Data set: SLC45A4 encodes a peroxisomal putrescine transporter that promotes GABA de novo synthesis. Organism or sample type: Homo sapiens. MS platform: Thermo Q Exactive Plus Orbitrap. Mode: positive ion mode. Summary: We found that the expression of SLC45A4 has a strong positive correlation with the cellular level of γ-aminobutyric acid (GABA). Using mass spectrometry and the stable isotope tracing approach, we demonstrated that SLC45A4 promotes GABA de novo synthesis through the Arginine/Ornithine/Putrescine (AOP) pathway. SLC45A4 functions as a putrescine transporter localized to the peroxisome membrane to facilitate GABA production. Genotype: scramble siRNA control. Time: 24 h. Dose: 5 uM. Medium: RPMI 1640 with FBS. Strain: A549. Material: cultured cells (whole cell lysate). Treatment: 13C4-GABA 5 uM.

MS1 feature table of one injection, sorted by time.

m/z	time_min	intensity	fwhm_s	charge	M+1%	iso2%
790.570	1.30	2.7e5	6	-	-	-
858.596	1.30	2.0e5	6	1	60	-
799.541	1.30	1.3e5	7	-	-	-
777.558	1.30	1.1e5	5	-	-	-
862.553	1.30	7.1e4	5	-	-	-
912.643	1.30	5.0e4	3	-	-	-
856.580	1.30	1.4e5	5	-	-	-
886.629	1.30	6.5e4	3	-	-	-
537.878	1.30	6.4e4	12	-	-	-
233.173	1.30	5.8e4	3	-	-	-
774.542	1.31	2.2e5	5	-	-	-
860.614	1.31	2.0e5	6	1	53	-
864.646	1.31	1.7e5	5	-	-	-
816.585	1.31	1.3e5	6	-	-	-
844.651	1.31	1.2e5	9	-	-	-
741.559	1.31	1.2e5	6	-	-	-
799.601	1.31	1.1e5	6	-	-	-
890.660	1.31	1.0e5	5	-	-	-
802.533	1.31	1.0e5	6	-	-	-
360.362	1.31	9.8e4	4	-	-	-
577.518	1.31	9.3e4	5	-	-	-
824.613	1.31	9.1e4	5	-	-	-
888.643	1.31	7.4e4	5	-	-	-
821.585	1.31	7.2e4	3	-	-	-
423.769	1.31	6.9e4	3	-	-	-
882.597	1.31	4.7e4	3	-	-	-
536.165	1.31	4.0e4	2	-	-	-
778.535	1.31	2.5e5	6	-	-	-
862.630	1.31	2.3e5	5	1	65	-
764.521	1.31	2.3e5	5	-	-	-
770.509	1.31	2.2e5	6	-	-	-
818.601	1.31	1.9e5	6	1	58	-
820.618	1.31	1.8e5	5	1	61	-
791.574	1.31	1.7e5	6	-	-	-
822.598	1.31	1.5e5	5	1	42	-
764.555	1.31	1.4e5	6	-	-	-
398.761	1.31	1.4e5	8	-	-	-
818.564	1.31	7.9e4	4	-	-	-
774.633	1.31	7.2e4	5	-	-	-
817.623	1.31	7.2e4	6	-	-	-
